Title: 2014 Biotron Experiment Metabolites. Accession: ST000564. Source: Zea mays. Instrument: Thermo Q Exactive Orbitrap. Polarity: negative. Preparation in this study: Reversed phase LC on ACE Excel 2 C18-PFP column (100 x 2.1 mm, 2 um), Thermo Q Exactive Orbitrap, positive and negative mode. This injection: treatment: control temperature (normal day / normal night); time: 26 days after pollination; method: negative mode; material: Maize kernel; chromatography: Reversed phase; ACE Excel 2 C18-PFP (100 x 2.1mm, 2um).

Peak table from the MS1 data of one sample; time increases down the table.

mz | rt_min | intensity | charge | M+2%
98.955 | 16.70 | 1.5e5 | - | -
144.977 | 16.70 | 1.1e5 | - | -
112.954 | 16.70 | 5.2e4 | - | -
588.896 | 16.70 | 4.1e4 | - | -
96.960 | 16.72 | 7.4e4 | - | -
971.593 | 16.73 | 5.2e4 | - | -
100.961 | 16.73 | 1.7e5 | - | -
142.996 | 16.73 | 7.2e4 | - | -
140.986 | 16.74 | 2.0e5 | - | -
98.972 | 16.74 | 7.0e4 | - | -
819.504 | 16.74 | 6.4e4 | - | -
829.574 | 16.75 | 3.6e4 | - | -
142.982 | 16.75 | 2.3e5 | - | -
675.092 | 16.75 | 4.0e4 | 1 | -
157.012 | 16.78 | 2.0e5 | - | -
797.543 | 16.78 | 5.0e4 | - | -
827.563 | 16.78 | 3.7e5 | - | -
140.986 | 16.78 | 1.8e5 | - | -
894.548 | 16.78 | 1.3e5 | 1 | -
722.505 | 16.78 | 1.0e5 | 1 | -
742.549 | 16.78 | 9.4e4 | - | -
695.465 | 16.78 | 7.7e4 | - | -
174.956 | 16.78 | 4.7e4 | - | -
144.992 | 16.79 | 1.1e5 | - | -
162.982 | 16.79 | 1.7e5 | - | -
136.863 | 16.80 | 1.1e5 | - | -
91.004 | 16.80 | 1.1e5 | - | -
743.485 | 16.80 | 4.4e4 | - | -
962.537 | 16.81 | 4.9e4 | - | -
820.506 | 16.81 | 3.4e4 | - | -
743.551 | 16.81 | 4.5e4 | 1 | -
503.203 | 16.81 | 3.4e4 | - | -
113.110 | 16.82 | 3.9e4 | - | -
154.996 | 16.82 | 4.5e4 | - | -
146.966 | 16.82 | 4.4e4 | - | -
538.127 | 16.82 | 3.7e4 | - | -
212.979 | 16.82 | 3.7e4 | - | -
172.958 | 16.83 | 3.4e4 | - | -
98.955 | 16.84 | 1.6e5 | - | -
144.977 | 16.84 | 1.2e5 | - | -
75.008 | 16.84 | 6.9e4 | - | -
113.016 | 16.84 | 4.6e4 | - | -
89.024 | 16.84 | 2.7e5 | - | -
807.500 | 16.84 | 5.9e4 | - | -
172.941 | 16.84 | 3.5e4 | - | -
112.953 | 16.85 | 5.9e4 | - | -
137.006 | 16.85 | 3.7e4 | - | -
739.512 | 16.85 | 3.3e5 | 1 | 6
499.211 | 16.85 | 8.3e4 | - | -
144.923 | 16.85 | 4.7e4 | - | -
313.078 | 16.86 | 5.1e4 | - | -
112.972 | 16.86 | 7.5e4 | - | -
407.203 | 16.86 | 6.4e4 | - | -
581.525 | 16.86 | 3.8e4 | - | -
828.568 | 16.87 | 1.3e5 | - | -
118.993 | 16.87 | 5.7e4 | - | -
99.008 | 16.87 | 5.0e4 | - | -
806.494 | 16.88 | 1.2e5 | - | -
197.963 | 16.88 | 4.4e4 | - | -
758.496 | 16.88 | 3.8e4 | - | -
874.483 | 16.91 | 3.4e4 | 1 | -
832.605 | 16.91 | 2.3e5 | - | -
830.591 | 16.91 | 2.2e5 | - | -
142.982 | 16.91 | 1.9e5 | - | -
87.008 | 16.91 | 1.8e5 | - | -
374.906 | 16.91 | 4.5e4 | - | -
264.072 | 16.92 | 4.7e4 | - | -
130.992 | 16.92 | 4.6e4 | - | -
308.916 | 16.92 | 3.5e4 | - | -
132.868 | 16.93 | 4.1e5 | - | -
112.999 | 16.93 | 2.5e5 | - | -
98.955 | 16.93 | 1.8e5 | - | -
113.018 | 16.93 | 5.8e4 | - | -
196.025 | 16.93 | 4.6e4 | - | -
194.988 | 16.94 | 1.2e5 | - | -
100.004 | 16.94 | 4.2e4 | - | -
883.598 | 16.94 | 1.1e5 | - | -
768.593 | 16.95 | 8.6e4 | 1 | -
859.626 | 16.95 | 5.0e4 | - | -
126.905 | 16.95 | 8.9e4 | - | -
111.020 | 16.96 | 3.9e5 | - | -
816.613 | 16.96 | 2.1e5 | - | -
804.575 | 16.96 | 1.9e5 | - | -
833.610 | 16.96 | 1.2e5 | 1 | -
244.985 | 16.96 | 8.1e4 | - | -
294.982 | 16.96 | 5.2e4 | - | -
898.578 | 16.96 | 3.9e4 | 1 | -
230.986 | 16.96 | 3.9e4 | - | -
721.502 | 16.96 | 2.2e5 | - | -
882.591 | 16.96 | 2.0e5 | - | -
831.596 | 16.96 | 1.4e5 | - | -
884.601 | 16.96 | 3.7e4 | 1 | -
784.559 | 16.96 | 3.5e4 | 1 | -
671.467 | 16.97 | 9.9e4 | - | -
112.953 | 16.97 | 5.3e4 | - | -
950.581 | 16.97 | 5.2e4 | - | -
747.517 | 16.98 | 1.4e5 | - | -
805.578 | 16.98 | 8.1e4 | 1 | -
344.978 | 16.98 | 4.3e4 | - | -
127.015 | 16.99 | 9.0e4 | - | -
104.954 | 17.00 | 2.1e5 | - | -
858.623 | 17.00 | 9.0e4 | - | -
870.547 | 17.00 | 5.7e4 | - | -
800.546 | 17.00 | 4.1e4 | 1 | -
134.865 | 17.01 | 2.4e5 | - | -
123.056 | 17.02 | 4.3e4 | - | -
196.063 | 17.02 | 3.9e5 | - | -
109.028 | 17.02 | 3.7e5 | - | -
171.067 | 17.02 | 3.7e5 | - | -
197.058 | 17.02 | 3.6e5 | - | -
129.021 | 17.02 | 3.5e5 | - | -
171.031 | 17.02 | 3.4e5 | - | -
188.057 | 17.02 | 3.1e5 | - | -
183.042 | 17.02 | 2.9e5 | - | -
146.023 | 17.02 | 2.8e5 | - | -
207.958 | 17.02 | 2.7e5 | - | -
138.031 | 17.02 | 2.5e5 | - | -
165.042 | 17.02 | 2.4e5 | - | -
186.042 | 17.02 | 2.4e5 | - | -
160.051 | 17.02 | 2.3e5 | - | -
121.015 | 17.02 | 2.3e5 | - | -
185.058 | 17.02 | 2.3e5 | - | -
146.939 | 17.02 | 2.3e5 | - | -
98.035 | 17.02 | 2.2e5 | - | -
175.062 | 17.02 | 2.2e5 | - | -
136.015 | 17.02 | 2.1e5 | - | -
137.035 | 17.02 | 2.0e5 | - | -
137.047 | 17.02 | 1.9e5 | - | -
164.046 | 17.02 | 1.8e5 | - | -
148.063 | 17.02 | 1.8e5 | - | -
198.078 | 17.02 | 1.8e5 | - | -
135.067 | 17.02 | 1.7e5 | - | -
172.039 | 17.02 | 1.7e5 | - | -
162.042 | 17.02 | 1.7e5 | - | -
195.042 | 17.02 | 1.7e5 | - | -
198.042 | 17.02 | 1.6e5 | - | -
174.078 | 17.02 | 1.6e5 | - | -
160.026 | 17.02 | 1.6e5 | - | -
209.937 | 17.02 | 1.6e5 | - | -
200.058 | 17.02 | 1.5e5 | - | -
173.058 | 17.02 | 1.5e5 | - | -
195.055 | 17.02 | 1.4e5 | - | -
187.062 | 17.02 | 1.4e5 | - | -
168.934 | 17.02 | 1.4e5 | - | -
184.026 | 17.02 | 1.3e5 | - | -
167.023 | 17.02 | 1.3e5 | - | -
188.936 | 17.02 | 1.2e5 | - | -
207.042 | 17.02 | 1.2e5 | - | -
174.054 | 17.02 | 1.2e5 | - | -
126.031 | 17.02 | 1.2e5 | - | -
175.050 | 17.02 | 1.1e5 | - | -
180.934 | 17.02 | 9.9e4 | - | -
152.046 | 17.02 | 9.4e4 | - | -
175.026 | 17.02 | 9.0e4 | - | -
207.931 | 17.02 | 8.9e4 | - | -
199.062 | 17.02 | 8.6e4 | - | -
189.041 | 17.02 | 8.4e4 | - | -
173.034 | 17.02 | 8.3e4 | - | -
96.020 | 17.02 | 8.3e4 | - | -
185.949 | 17.02 | 8.0e4 | - | -
181.027 | 17.02 | 7.7e4 | - | -
163.026 | 17.02 | 7.6e4 | - | -
149.945 | 17.02 | 7.4e4 | - | -
213.053 | 17.02 | 7.3e4 | - | -
235.073 | 17.02 | 7.3e4 | - | -
191.057 | 17.02 | 7.1e4 | - | -
193.026 | 17.02 | 7.0e4 | - | -
176.046 | 17.02 | 6.7e4 | - | -
164.034 | 17.02 | 6.6e4 | - | -
215.069 | 17.02 | 6.5e4 | - | -
190.073 | 17.02 | 6.3e4 | - | -
213.089 | 17.02 | 6.0e4 | - | -
211.062 | 17.02 | 6.0e4 | - | -
162.067 | 17.02 | 5.9e4 | - | -
210.053 | 17.02 | 5.9e4 | - | -
212.069 | 17.02 | 5.8e4 | - | -
201.065 | 17.02 | 5.7e4 | - | -
198.066 | 17.02 | 5.3e4 | - | -
209.070 | 17.02 | 5.3e4 | - | -
204.052 | 17.02 | 5.2e4 | - | -
213.937 | 17.02 | 4.9e4 | - | -
222.053 | 17.02 | 4.8e4 | - | -
174.947 | 17.02 | 4.8e4 | - | -
185.083 | 17.02 | 4.6e4 | - | -
137.023 | 17.02 | 4.4e4 | - | -
203.057 | 17.02 | 4.2e4 | - | -
188.046 | 17.02 | 4.2e4 | - | -
195.031 | 17.02 | 3.8e4 | - | -
127.944 | 17.03 | 4.2e5 | - | -
212.937 | 17.03 | 4.1e5 | - | -
94.004 | 17.03 | 4.0e5 | - | -
156.044 | 17.03 | 3.8e5 | - | -
149.952 | 17.03 | 3.6e5 | - | -
121.041 | 17.03 | 3.6e5 | - | -
183.055 | 17.03 | 3.3e5 | - | -
148.051 | 17.03 | 3.3e5 | - | -
133.028 | 17.03 | 3.2e5 | - | -
160.039 | 17.03 | 3.1e5 | - | -
168.947 | 17.03 | 3.0e5 | - | -
231.931 | 17.03 | 2.8e5 | - | -
